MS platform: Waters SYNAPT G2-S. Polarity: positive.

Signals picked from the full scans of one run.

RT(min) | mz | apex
8.87 | 769.8808 | 2.6e3
8.87 | 809.3893 | 2.6e3
8.87 | 731.3597 | 2.2e3
8.87 | 613.3161 | 2.1e3
8.87 | 802.3683 | 1.9e3
8.87 | 828.0606 | 1.9e3
8.87 | 645.3411 | 1.8e3
8.93 | 802.3996 | 3.1e3
8.93 | 638.9233 | 2.9e3
8.93 | 772.3864 | 2.6e3
8.93 | 712.3602 | 2.3e3
8.93 | 726.3730 | 2.0e3
8.93 | 787.4038 | 2.0e3
8.93 | 729.3474 | 2.0e3
8.99 | 750.8627 | 4.2e3
8.99 | 532.2698 | 3.4e3
8.99 | 771.3702 | 3.0e3
8.99 | 838.4085 | 2.6e3
8.99 | 718.3597 | 2.5e3
8.99 | 705.3542 | 2.4e3
9.08 | 750.7923 | 6.8e3
9.08 | 733.3417 | 4.0e3
9.08 | 113.9637 | 4.0e3
9.08 | 685.3450 | 2.9e3
9.08 | 693.3527 | 2.9e3
9.08 | 778.9182 | 2.8e3
9.08 | 758.3540 | 2.7e3
9.08 | 765.3928 | 2.5e3
9.08 | 741.3312 | 2.4e3
9.08 | 754.4026 | 2.2e3
9.08 | 754.0266 | 2.2e3
9.08 | 757.7281 | 2.0e3
9.14 | 767.3842 | 4.1e3
9.14 | 799.3843 | 3.8e3
9.14 | 607.3039 | 3.5e3
9.14 | 692.3432 | 3.2e3
9.14 | 737.3576 | 3.1e3
9.14 | 700.3658 | 2.7e3
9.14 | 762.3839 | 2.6e3
9.14 | 783.3657 | 2.5e3
